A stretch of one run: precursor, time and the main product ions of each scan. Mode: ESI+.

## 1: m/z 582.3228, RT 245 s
89.0616	42
133.0874	61
144.0785	34
166.0917	22
177.1132	37
178.1180	6
188.1046	15
221.1398	13
579.3130	18
579.8158	15
580.3207	8
582.3223	999

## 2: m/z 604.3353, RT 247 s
89.0617	38
133.0871	61
144.0780	36
166.0912	25
177.1139	47
178.1179	5
188.1047	14
210.1176	6
221.1404	15
601.3268	21
601.8277	10
602.3298	8
604.3350	999

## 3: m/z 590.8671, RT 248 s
89.0618	29
126.0927	12
133.0873	47
144.0780	11
166.0888	17
177.1131	27
180.1030	11
271.1453	16
285.1611	16
325.1573	13
343.1664	521
344.1741	999
345.1801	334
346.1829	25
466.2320	10
468.2500	228
469.2566	192
470.2653	476
471.2694	38

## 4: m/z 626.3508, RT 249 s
89.0617	50
133.0869	91
134.0922	8
144.0781	50
166.0914	43
177.1131	61
188.1045	21
210.1180	13
221.1393	20
301.1554	41
329.1487	19
343.1663	43
344.1741	116
345.1779	35
450.2423	10
468.2501	292
469.2541	95
470.2617	27
492.2448	9
541.0095	11
593.3332	215
594.3358	83
595.3411	36
596.3451	10
617.3275	16
622.0264	11
623.0312	138
623.3411	20
623.8391	16
624.0337	43
626.3486	999

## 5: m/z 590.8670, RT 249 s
126.0930	21
166.0876	39
180.1034	20
303.1718	17
343.1664	60
344.1739	138
345.1821	574
346.1852	42
468.2495	24
469.2566	25
470.2657	999
471.2692	76

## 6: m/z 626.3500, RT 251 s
87.0448	29
89.0615	188
102.0700	54
124.0815	66
133.0872	319
134.0897	22
144.0784	57
146.0954	37
155.0995	29
166.0903	52
175.0981	22
177.1135	151
221.1393	20
301.1588	43
343.1658	24
344.1743	86
345.1799	46
401.1415	21
414.9849	17
456.9916	17
468.2525	181
469.2554	46
470.2617	53
477.0002	24
541.0044	62
542.0124	22
559.0228	23
593.3333	115
594.3421	32
595.3447	57
617.3319	29
622.0341	34
623.0323	579
623.3411	24
624.0336	175
626.3489	999

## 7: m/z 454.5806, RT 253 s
89.0616	653
129.1030	181
133.0866	999
144.0786	593
145.0191	177
163.0279	223
166.0898	276
177.1135	662
189.0453	193
207.0550	212
221.1384	216
251.0778	231
277.0999	206
375.2052	231
438.2397	221
452.9062	755

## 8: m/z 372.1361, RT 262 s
148.0748	721
149.0783	129
161.0950	58
197.0993	56
199.1516	56
220.0410	999
221.0426	88
311.0527	55
313.1546	64
345.0613	106
345.1245	386
372.1352	467

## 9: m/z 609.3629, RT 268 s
86.0994	20
110.0747	17
129.1042	19
166.0880	28
180.1027	51
194.0860	44
259.1467	35
285.1602	16
301.1431	22
303.1700	36
315.1258	20
316.1331	23
317.1844	19
319.1657	428
320.1687	66
357.1939	30
358.1873	37
359.1980	584
360.1995	115
361.2033	18
371.1158	21
383.1149	18
484.2808	999
485.2844	236
486.2810	35
591.3105	17
607.2758	18
609.3664	645

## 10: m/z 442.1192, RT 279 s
89.0610	32
109.0462	63
137.0626	68
161.0989	31
165.0921	28
185.1350	31
271.0701	109
289.0834	79
299.0655	890
300.0674	127
308.0698	28
317.0776	75
327.1573	30
442.1177	999

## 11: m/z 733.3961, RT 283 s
129.1023	73
445.1557	33
733.3965	999

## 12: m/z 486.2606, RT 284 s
83.0866	29
126.0918	51
140.0723	29
140.1084	102
166.0897	32
180.1046	76
182.0839	111
255.2155	33
270.1350	26
271.1432	27
273.1231	38
273.2242	116
285.1292	54
286.1320	82
287.1402	84
288.1458	26
301.1557	114
303.1706	46
304.1724	34
329.1499	87
331.1384	28
343.1651	38
345.1436	192
346.1529	335
347.1571	65
348.1627	32
359.1598	80
360.1619	26
361.1768	808
362.1804	144
383.2893	37
412.3227	77
426.2371	125
427.2434	26
430.3315	149
486.2589	999

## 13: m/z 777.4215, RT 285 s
120.0811	65
129.1028	121
136.0763	140
177.0553	58
703.7039	52
777.4230	999

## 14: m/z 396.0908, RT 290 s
89.0401	34
91.0560	32
117.0339	63
118.0347	23
119.0518	173
129.0669	25
137.0599	23
145.0296	483
146.0307	73
147.0456	999
148.0479	64
149.0591	78
177.0558	710
178.0594	53
190.1294	24
259.0445	24
294.0427	26

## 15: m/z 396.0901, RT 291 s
91.0565	73
105.0730	30
117.0343	117
119.0502	269
145.0305	553
146.0330	58
147.0451	999
148.0500	109
149.0602	63
175.0388	29
177.0558	668
178.0609	52
276.0305	70
294.0434	162
320.1011	33

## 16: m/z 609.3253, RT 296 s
89.0599	45
102.0689	32
129.1017	36
133.0866	46
146.0952	26
194.0813	22
317.1516	252
318.1554	48
331.1690	181
332.1681	27
336.1217	38
343.1683	42
361.1916	24
468.2513	35
484.2447	999
485.2490	200
486.2513	69
491.2900	22
609.3269	172

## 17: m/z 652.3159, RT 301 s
129.1034	62
177.0542	62
384.1413	162
402.1478	414
403.1496	79
509.2248	217
527.2341	999
528.2329	240
529.2383	93

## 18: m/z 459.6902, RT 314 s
177.0557	51
269.1245	64
271.1089	76
292.0975	42
297.1239	534
298.1264	149
299.1418	70
320.0904	200
321.1025	84
322.1097	46
323.1187	66
336.1239	999
337.1313	244
338.1351	73
393.2154	44

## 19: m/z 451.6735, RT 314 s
131.0868	29
145.1035	26
171.1164	30
281.2293	29
292.0964	38
297.1244	352
298.1280	99
299.1414	123
318.0789	33
320.0922	999
321.0958	177
381.3167	43
449.2930	80

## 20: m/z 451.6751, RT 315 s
159.1216	29
201.1624	28
227.1799	32
255.2135	32
269.1316	42
292.0909	39
297.1240	334
298.1291	38
299.1415	81
300.1442	58
320.0931	999
321.0961	148
346.1957	25
437.1983	27
449.2836	90

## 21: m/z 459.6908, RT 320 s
172.1007	10
185.1334	10
191.1416	10
237.1014	13
238.1098	20
239.1205	17
253.1373	15
269.1297	15
270.1216	14
271.1084	16
271.1453	19
279.1159	24
281.1361	16
285.1239	15
292.0987	146
293.1019	26
297.1251	491
298.1277	93
299.1384	194
300.1480	39
301.1509	15
304.0944	23
306.0769	68
307.0817	18
320.0937	169
321.1009	283
322.1027	53
336.1244	999
337.1258	200
338.1329	25
435.1926	10
449.1940	19
451.2128	18
453.2208	15

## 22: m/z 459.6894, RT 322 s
145.0308	13
209.1079	21
211.0939	12
212.0956	12
225.1024	24
237.1024	17
238.1114	23
239.1177	12
253.1408	28
267.1122	12
269.1317	33
271.1134	12
275.0934	23
279.1152	21
280.1147	16
291.0831	13
292.0970	169
293.1013	18
297.1239	644
298.1286	149
299.1392	190
300.1442	39
304.0991	25
305.1032	13
306.0763	65
307.0782	17
320.0929	204
321.1009	395
322.1043	78
323.1047	20
336.0627	13
336.1234	999
337.1275	205
338.1307	45
449.2010	14
451.2268	15

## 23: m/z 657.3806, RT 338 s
129.1025	16
177.0547	15
177.1249	16
413.2692	27
435.2451	15
519.3270	20
657.3809	999

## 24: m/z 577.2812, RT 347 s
133.0883	16
142.9398	238
160.9508	12
177.1126	17
305.1593	11
311.1277	999
312.1308	163
313.1241	52
329.1382	57
352.1514	12
437.2348	10
525.2819	15
573.9956	10

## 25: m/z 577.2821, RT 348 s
133.0870	20
142.9405	263
144.9384	12
311.1277	999
312.1302	121
313.1270	56
329.1373	42
481.2661	14

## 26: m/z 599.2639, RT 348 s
133.0870	29
142.9398	151
144.9370	18
177.1131	12
199.9808	13
259.2078	32
311.1277	999
312.1291	161
313.1267	72
314.1218	20
329.1332	39
437.2335	11
525.2968	13
599.2600	76

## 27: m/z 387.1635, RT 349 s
136.9230	999
138.9182	47
154.9339	749
156.9292	45
172.9447	513
190.9530	193
192.8808	34
208.9570	22
210.8925	23
223.1352	31
225.1519	34
243.1649	22
261.1757	56
272.8354	37
290.8464	33
305.1098	241
306.1150	28
323.1223	214
324.1245	34
325.1123	23
341.1314	349
342.1301	48
343.1291	23
344.8773	23
359.1452	64
360.1473	28
377.1446	23

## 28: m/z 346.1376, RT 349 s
120.9271	44
136.9222	999
138.9216	69
154.9338	796
156.9307	55
172.9442	499
190.9539	234
225.1551	44
243.1673	58
305.1118	160
323.1176	36
341.1310	111
343.3779	31

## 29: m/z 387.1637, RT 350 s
136.9232	999
138.9200	50
154.9339	700
156.9284	25
172.9447	417
174.9402	48
177.9487	19
190.9550	273
192.8801	26
192.9543	18
199.1502	23
208.9639	25
210.8957	27
225.1547	23
228.9020	29
243.1695	26
261.1752	40
272.8331	32
290.8456	27
305.1097	226
323.1203	219
341.1291	245
342.1329	41
343.1256	22
344.8748	19
359.1432	87
360.1431	20

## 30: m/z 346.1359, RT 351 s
95.0877	30
136.9230	999
154.9333	796
172.9442	395
174.9395	43
190.9561	197
192.8816	41
208.9659	33
223.1378	30
225.1590	29
243.1658	51
305.1114	67
341.1333	104
343.3736	92

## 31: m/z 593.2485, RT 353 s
142.9399	162
256.8719	18
274.8818	54
289.1427	24
292.8933	22
311.1273	999
312.1314	114
313.1273	49
329.1379	24
425.0599	35
443.0710	18
461.0724	10
544.3214	95
544.8222	47
545.3189	21

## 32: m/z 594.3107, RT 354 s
142.9406	180
232.1268	18
274.8835	70
292.8946	60
311.0542	17
311.1268	999
312.1311	112
313.1245	25
329.1389	30
357.2866	21
425.0593	21
443.0718	31
470.2680	21
493.3136	22
544.3214	323
544.8288	183
545.3269	49
552.8052	19
591.4182	21
592.2748	24

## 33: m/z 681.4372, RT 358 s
293.2207	48
357.2771	15
358.2846	14
413.2689	54
414.2688	14
415.2831	999
416.2865	262
417.2881	39
433.2931	102
434.2979	27
632.3721	34
632.8740	15

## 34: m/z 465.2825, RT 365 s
120.9720	42
142.9380	27
299.2556	73
300.2605	31
401.2044	57
419.2156	151
420.2186	52
463.2623	49
465.2825	999

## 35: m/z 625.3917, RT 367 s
289.9443	17
331.9552	23
351.9659	11
373.9663	11
393.9720	29
413.9779	23
415.9717	24
455.9870	25
475.9933	28
477.9903	52
540.0067	133
541.0099	21
558.0192	41
622.0290	999
623.0320	243
625.3918	831

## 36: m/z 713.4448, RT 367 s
595.2565	5
713.4443	999

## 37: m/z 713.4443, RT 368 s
713.4448	999

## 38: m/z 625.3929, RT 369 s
89.0620	10
133.0883	20
144.0781	8
177.1140	11
269.9399	9
289.9457	11
331.9567	14
351.9595	10
393.9702	28
413.9787	15
415.9709	21
455.9883	20
475.9939	22
477.9893	39
478.2813	10
525.2881	8
540.0068	99
541.0078	24
558.0142	31
588.3479	18
588.8453	11
622.0285	732
623.0314	199
625.3923	999

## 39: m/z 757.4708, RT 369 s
757.4709	999

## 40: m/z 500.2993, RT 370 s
87.0459	18
89.0616	110
102.0692	16
124.0823	13
133.0875	128
144.0788	20
147.0818	66
166.0915	11
173.0970	24
177.1136	49
191.1080	33
199.0956	16
243.1223	15
259.2064	17
261.1320	14
305.1591	37
349.1843	48
393.2106	45
394.2165	13
407.2054	14
421.2208	14
437.2370	67
438.2412	15
451.2309	30
465.2486	18
481.2631	63
482.2656	17
495.2574	49
496.2603	15
497.2874	44
497.7900	38
498.2900	20
500.2960	999

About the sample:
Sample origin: Homo sapiens
MS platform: maXis
Preparation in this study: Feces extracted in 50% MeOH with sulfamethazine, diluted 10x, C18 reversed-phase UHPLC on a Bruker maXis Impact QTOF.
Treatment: with buffer
Method: C18 RP-UHPLC, Bruker maXis Impact
Extract: 50% methanol
Material: feces
Clinical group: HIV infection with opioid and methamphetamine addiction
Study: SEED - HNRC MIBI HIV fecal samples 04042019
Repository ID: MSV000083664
